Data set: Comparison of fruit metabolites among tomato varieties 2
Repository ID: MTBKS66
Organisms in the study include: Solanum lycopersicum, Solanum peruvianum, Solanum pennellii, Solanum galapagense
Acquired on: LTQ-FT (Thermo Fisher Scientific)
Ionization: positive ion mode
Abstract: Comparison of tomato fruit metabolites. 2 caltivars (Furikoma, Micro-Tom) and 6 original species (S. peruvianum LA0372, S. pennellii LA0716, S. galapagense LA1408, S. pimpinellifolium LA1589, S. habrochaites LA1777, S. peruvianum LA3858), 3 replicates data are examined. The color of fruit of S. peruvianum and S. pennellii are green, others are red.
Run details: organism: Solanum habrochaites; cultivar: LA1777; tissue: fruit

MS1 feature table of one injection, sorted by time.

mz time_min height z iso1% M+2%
505.164 34.47 1.8e6 1 30 4
294.112 34.47 1.1e5 - - -
235.180 34.59 5.0e5 - - -
253.086 34.61 1.5e6 1 10 -
253.086 34.64 8.5e5 1 18 -
379.039 34.80 8.6e4 - - -
376.038 34.85 5.9e5 1 15 8
376.038 35.20 5.5e5 - - -
235.181 35.60 5.7e5 1 14 -
376.038 35.62 5.8e5 - - -
378.035 35.62 5.7e5 - - -
235.181 35.65 5.4e5 1 15 -
376.038 35.76 5.8e5 1 15 98
235.181 35.94 5.4e5 - - -
518.325 35.97 9.2e4 1 23 -
235.181 36.08 5.1e5 1 15 -
378.035 36.21 5.7e5 1 15 1
235.181 36.21 5.6e5 - - -
327.008 36.21 1.3e5 - - -
327.008 36.28 1.3e5 1 9 96
780.556 36.31 1.3e5 1 45 -
235.181 36.44 5.5e5 1 15 -
378.035 36.60 5.6e5 - - -
378.036 36.84 5.6e5 1 1 -
377.042 36.86 9.0e4 - - -
478.294 37.12 2.6e5 1 23 -
235.181 37.15 5.8e5 - - -
378.035 37.17 5.9e5 1 14 -
235.181 37.25 5.4e5 - - -
324.327 37.36 1.2e5 1 18 -
235.181 37.43 5.9e5 1 15 -
377.042 37.46 9.4e4 - - -
235.181 37.68 5.6e5 - - -
478.293 37.81 2.2e5 1 23 -
235.181 37.94 5.6e5 - - -
235.181 37.99 5.3e5 - - -
846.446 38.02 2.0e5 1 49 10
1023.490 38.02 1.2e5 1 62 21
415.212 38.04 6.6e5 1 19 -
432.239 38.04 2.1e5 1 23 -
790.246 38.04 1.3e5 1 38 97
415.207 38.04 1.0e5 1 21 -
235.181 38.18 5.8e5 - - -
235.181 38.39 6.0e5 - - -
235.181 38.47 5.6e5 - - -
235.181 38.53 5.8e5 - - -
540.613 38.68 1.1e5 1 9 -
377.042 38.71 9.7e4 - - -
520.333 38.79 9.0e4 1 21 -
378.035 38.81 6.3e5 1 14 -
520.341 38.81 6.3e5 1 24 3
235.181 38.86 6.2e5 - - -
380.033 38.93 1.5e5 - - -
235.181 39.12 6.0e5 1 14 -
783.575 39.27 2.1e5 1 24 -
379.039 39.27 8.8e4 - - -
540.948 39.38 9.6e4 - - -
235.181 39.43 5.5e5 1 15 -
782.571 39.43 4.6e5 - - -
235.181 39.48 6.0e5 1 14 -
346.093 39.61 2.1e5 1 17 -
235.181 39.65 6.4e5 - - -
520.341 39.65 4.6e5 1 26 -
235.181 39.70 6.0e5 - - -
235.181 39.88 5.8e5 1 15 -
454.294 39.96 4.9e5 1 21 -
454.287 39.96 9.9e4 1 16 -
235.181 40.18 5.6e5 1 15 -
235.181 40.40 6.1e5 - - -
235.181 40.50 6.1e5 - - -
338.342 40.50 2.2e5 - - -
380.035 40.58 1.5e5 - - -
235.181 40.60 5.9e5 - - -
297.243 40.74 1.5e5 1 19 -
236.184 40.89 8.7e4 - - -
235.181 40.96 6.8e5 - - -
377.042 41.06 1.0e5 - - -
235.181 41.15 6.2e5 - - -
235.181 41.20 5.8e5 - - -
317.197 41.20 2.5e5 1 13 -
696.385 41.20 1.4e5 1 31 -
377.043 41.29 9.2e4 - - -
338.342 41.32 4.7e5 1 21 -
214.217 41.34 9.1e4 - - -
235.181 41.44 6.0e5 - - -
339.346 41.44 1.1e5 - - -
758.553 41.56 1.4e5 - - -
235.181 41.68 6.4e5 - - -
380.034 41.71 1.4e5 - - -
235.181 41.96 6.2e5 - - -
295.227 42.25 2.1e5 1 19 -
235.181 42.30 6.0e5 - - -
235.181 42.35 6.3e5 - - -
235.181 42.55 5.9e5 - - -
235.181 42.77 5.6e5 - - -
317.197 42.77 1.9e5 1 16 -
710.401 42.80 1.1e5 1 32 -
610.288 42.91 2.6e5 - - -
758.573 42.99 3.5e6 1 44 10
496.342 42.99 1.0e6 1 23 1
276.197 42.99 5.3e5 1 17 -
780.560 42.99 2.2e5 1 50 -
235.170 42.99 1.7e5 1 13 -
496.334 42.99 1.3e5 1 23 -
235.181 43.01 7.9e5 1 12 -
610.289 43.01 2.6e5 - - -
235.181 43.11 7.7e5 - - -
377.043 43.11 1.3e5 - - -
236.184 43.20 9.3e4 - - -
235.181 43.34 6.7e5 - - -
235.181 43.61 6.1e5 - - -
295.227 43.63 2.1e5 1 17 -
376.041 43.77 4.9e5 - - -
380.035 43.77 1.4e5 - - -
235.181 43.92 9.0e5 - - -
376.039 43.92 8.0e5 - - -
759.559 43.95 1.5e5 1 25 -
380.036 43.97 2.3e5 - - -
609.288 43.99 9.3e5 1 37 8
376.041 43.99 7.5e5 - - -
760.583 43.99 3.6e5 - - -
780.561 43.99 2.0e5 1 50 9
786.611 44.02 1.0e5 - - -
758.555 44.04 3.8e5 - - -
540.614 44.04 1.3e5 - - -
811.426 44.04 1.1e5 - - -
609.283 44.07 9.6e5 1 34 8
609.271 44.09 1.7e5 1 37 -
377.043 44.09 1.4e5 - - -
379.040 44.09 1.2e5 - - -
236.184 44.12 1.1e5 - - -
235.181 44.21 8.7e5 - - -
236.184 44.31 9.9e4 - - -
235.181 44.56 6.6e5 - - -
235.181 44.78 6.6e5 - - -
235.181 44.85 6.4e5 - - -
379.040 44.85 8.8e4 1 9 -
235.181 44.97 6.2e5 - - -
345.228 45.18 1.0e5 1 17 -
235.181 45.21 6.5e5 - - -
235.181 45.25 6.9e5 1 15 -
856.545 45.33 1.8e5 1 46 11
803.498 45.33 1.2e5 1 34 -
705.425 45.33 8.7e4 1 49 -
377.042 45.36 1.0e5 - - -
235.181 45.46 7.0e5 - - -
236.184 45.53 1.0e5 - - -
380.034 46.00 1.5e5 - - -
235.181 46.07 6.8e5 - - -
379.040 46.07 8.8e4 - - -
235.181 46.22 6.8e5 - - -
236.184 46.44 9.3e4 - - -
236.184 46.57 9.7e4 - - -
379.040 46.57 9.4e4 - - -
380.035 46.67 1.5e5 - - -
235.181 46.72 7.0e5 - - -
235.181 46.79 7.2e5 - - -
236.184 46.92 9.2e4 - - -
236.184 47.12 1.0e5 - - -
379.040 47.12 9.1e4 - - -
377.042 47.17 9.6e4 - - -
235.181 47.24 7.0e5 1 13 -
235.181 47.41 6.9e5 - - -
740.525 47.54 6.6e5 1 40 9
236.184 47.61 9.0e4 - - -
235.181 47.86 6.8e5 - - -
235.181 47.96 6.6e5 1 15 -
235.181 48.09 6.8e5 1 11 -
380.034 48.09 1.5e5 - - -
235.181 48.21 7.1e5 1 14 -
377.042 48.21 1.0e5 - - -
609.289 48.39 3.9e5 1 39 -
380.036 48.39 1.5e5 - - -
235.181 48.74 8.0e5 1 13 -
756.558 48.74 2.0e5 1 43 -
379.039 48.77 9.4e4 1 8 30
235.181 48.81 7.6e5 1 14 -
235.181 48.86 7.3e5 - - -
377.042 48.99 9.6e4 - - -
236.184 49.12 9.8e4 - - -
235.181 49.24 6.8e5 - - -
738.509 49.34 3.9e5 1 41 -
380.034 49.37 1.3e5 - - -
377.043 49.50 8.8e4 - - -
235.181 49.55 6.4e5 - - -
380.034 49.78 1.7e5 - - -
235.181 49.91 7.3e5 1 14 -
377.043 49.91 1.0e5 - - -
379.039 49.93 9.1e4 - - -
235.181 50.01 7.4e5 - - -
235.181 50.09 7.0e5 - - -
377.043 50.14 8.9e4 - - -
235.181 50.37 6.9e5 - - -
377.042 50.45 9.4e4 - - -
235.181 50.65 7.1e5 - - -
235.181 50.78 6.9e5 - - -
235.181 50.85 7.0e5 - - -
379.039 50.90 8.8e4 - - -
235.181 51.03 6.6e5 - - -
235.181 51.14 6.9e5 - - -
714.509 51.14 1.1e5 - - -
235.181 51.40 6.9e5 - - -
235.181 51.93 8.1e5 1 12 -
236.184 51.95 1.1e5 - - -
235.181 52.03 8.8e5 1 14 -
376.035 52.03 1.5e5 1 14 -
377.042 52.03 1.4e5 - - -
609.282 52.05 1.3e6 1 32 7
609.271 52.05 2.2e5 - - -
380.033 52.08 2.7e5 1 16 10
379.039 52.08 1.4e5 1 7 31
609.293 52.10 1.1e5 1 29 83
380.035 52.36 1.4e5 - - -
235.181 52.44 8.2e5 - - -
235.181 52.57 6.9e5 1 1 -
235.181 52.73 7.0e5 - - -
235.181 52.92 6.2e5 - - -
1123.685 53.11 2.0e5 1 67 -
235.181 53.25 6.8e5 - - -
380.035 53.31 1.4e5 - - -
235.181 53.64 6.6e5 - - -
235.181 54.02 6.7e5 - - -
235.181 54.32 7.1e5 1 14 -
236.184 54.50 9.0e4 - - -
235.181 54.67 6.3e5 - - -
236.184 54.77 1.1e5 - - -
235.181 54.94 6.2e5 1 13 -
609.289 55.02 9.8e5 1 36 12
376.041 55.02 7.7e5 1 12 99
235.182 55.02 5.5e5 1 21 -
810.431 55.02 5.4e5 - - -
380.036 55.02 2.2e5 1 18 12
376.039 55.07 1.3e6 1 7 108
235.181 55.07 9.1e5 1 13 -
540.614 55.07 3.7e5 3 82 -
380.033 55.07 3.3e5 1 12 8
377.043 55.07 1.8e5 1 4 90
376.035 55.07 1.6e5 - - -
380.035 55.12 2.0e5 1 20 13
609.288 55.19 1.0e6 - - -
810.429 55.19 5.5e5 2 95 -
308.003 55.19 5.0e5 - - -
310.000 55.19 4.8e5 1 14 -
235.182 55.19 4.2e5 1 12 -
376.041 55.19 2.8e5 - - -
540.619 55.19 1.4e5 - - -
309.005 55.31 8.9e4 - - -
311.002 55.31 8.8e4 - - -
235.181 55.34 3.1e5 - - -
235.181 55.62 2.6e5 - - -
235.181 55.72 3.4e5 - - -
818.418 55.72 8.8e4 2 72 -
235.181 55.92 2.5e5 - - -
810.421 56.02 7.5e5 - - -
235.181 56.09 2.7e5 1 7 -
609.288 56.15 9.3e5 1 34 -
810.431 56.15 5.6e5 2 91 -
310.000 56.15 4.2e5 1 14 30
308.003 56.15 4.1e5 - - -
311.996 56.27 1.1e5 - - -
235.181 56.47 3.8e5 1 12 -
309.005 56.47 9.1e4 - - -
235.181 56.52 3.2e5 1 14 -
311.997 56.55 1.2e5 1 22 -
609.288 56.60 9.6e5 1 34 7
810.432 56.60 5.3e5 1 48 -
308.003 56.60 4.2e5 - - -
310.000 56.60 3.8e5 - - -
235.182 56.60 1.9e5 - - -
